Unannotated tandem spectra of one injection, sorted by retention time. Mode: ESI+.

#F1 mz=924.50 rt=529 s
m/z,intensità
919.564,435
918.565,546
916.570,395
915.908,691
915.571,797
915.233,860
914.909,620
914.567,627
912.542,440
910.557,770
910.230,441
909.563,650
908.464,416
907.452,688
906.558,729
906.067,800
905.568,999
905.063,454
904.562,407
902.546,400
900.552,407
899.560,493

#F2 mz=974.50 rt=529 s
m/z,intensità
972.377,442
971.376,999
965.564,134
961.918,119
961.593,156
961.096,193
960.588,188
959.584,162
958.556,136
957.567,261
957.254,147
955.575,133
953.897,141
953.500,136
952.930,156
952.586,272
952.472,303
952.262,243
951.486,655
947.253,149
946.919,141
946.592,124

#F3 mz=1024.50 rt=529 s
m/z,intensità
1022.609,188
1021.578,164
1020.633,268
1020.285,183
1019.616,455
1018.941,192
1018.606,999
1017.945,168
1017.093,178
1016.609,239
1015.970,149
1015.083,151
1013.557,178
1009.479,149
1009.318,351
1003.489,150
1002.595,262
1001.575,376
999.247,157
989.282,288
988.581,152
983.938,175

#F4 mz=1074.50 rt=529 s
m/z,intensità
1072.660,304
1070.649,361
1068.638,399
1067.615,284
1064.627,322
1064.006,425
1063.644,397
1063.500,321
1063.299,426
1063.012,349
1062.628,370
1058.320,339
1057.298,263
1055.618,470
1054.601,451
1054.009,301
1053.769,565
1053.520,612
1053.271,830
1053.014,999
1052.764,292
1043.275,281

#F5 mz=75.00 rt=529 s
m/z,intensità
72.080,25
70.066,57
69.044,156
65.035,39
61.028,115
60.078,27
60.042,90
59.052,999
58.874,89
58.063,15
58.028,23
57.059,15
56.049,40
53.037,104
53.001,57
51.020,17

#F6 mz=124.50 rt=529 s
m/z,intensità
122.096,72
121.031,127
119.091,119
118.087,999
114.094,67
109.073,68
93.057,85
92.054,55
91.052,95
89.060,52
85.068,53
73.065,191
72.081,153
70.066,59
69.070,67
65.040,142
59.073,233
59.050,195
58.066,612
57.071,84
56.051,59
55.055,68

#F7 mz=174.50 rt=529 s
m/z,intensità
170.102,256
163.117,396
163.043,639
162.116,339
158.094,223
157.088,222
153.131,219
152.142,266
151.104,263
149.119,270
149.025,999
136.054,236
135.103,442
135.045,589
133.068,366
117.066,377
111.084,220
107.050,301
81.069,234
79.055,327
73.067,325
59.050,301

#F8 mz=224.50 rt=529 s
m/z,intensità
220.186,230
219.177,126
217.108,146
214.090,140
206.162,199
205.162,587
189.089,127
181.094,124
177.057,149
165.055,271
159.067,204
155.073,156
150.028,215
149.025,999
130.034,233
121.029,156
119.083,194
115.060,134
93.071,172
91.054,135
79.054,167
69.070,148

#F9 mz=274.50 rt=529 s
m/z,intensità
271.187,21
270.280,44
270.240,19
260.187,83
257.185,20
253.132,23
247.170,20
239.157,22
235.206,19
205.086,101
204.063,21
201.120,20
201.044,22
181.123,18
155.091,23
150.025,151
149.022,999
147.076,20
133.086,25
121.028,31
85.027,33
57.070,35

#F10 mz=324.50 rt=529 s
m/z,intensità
322.129,148
321.122,138
319.202,240
318.700,206
318.197,855
317.114,262
316.175,136
304.213,285
302.117,183
301.123,378
283.107,345
241.095,418
229.102,222
226.079,154
221.141,147
199.125,177
195.121,160
177.113,437
155.097,151
133.086,999
98.984,141
89.058,796

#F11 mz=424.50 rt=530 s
m/z,intensità
421.245,374
420.175,367
415.262,247
414.264,266
413.242,423
412.748,214
410.207,296
409.711,240
409.195,348
402.202,243
401.700,381
401.198,999
400.267,328
399.265,524
391.740,253
383.225,244
295.102,263
221.087,276
177.112,255
133.087,748
89.061,638
87.046,200

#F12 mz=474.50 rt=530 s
m/z,intensità
465.781,300
459.288,451
457.266,852
453.218,548
451.197,294
447.115,429
446.127,529
445.120,999
430.084,253
429.089,667
415.259,350
369.125,402
343.016,249
342.018,355
341.020,935
243.124,238
221.088,238
207.035,232
195.123,291
177.113,414
133.087,675
89.060,440

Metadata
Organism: Homo sapiens
Instrument: TripleTOF 5600+
Study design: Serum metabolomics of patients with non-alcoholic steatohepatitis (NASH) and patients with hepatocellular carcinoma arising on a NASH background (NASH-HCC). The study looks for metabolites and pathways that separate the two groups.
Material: serum
Method: SWATH positive mode
Clinical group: NASH with hepatocellular carcinoma
Data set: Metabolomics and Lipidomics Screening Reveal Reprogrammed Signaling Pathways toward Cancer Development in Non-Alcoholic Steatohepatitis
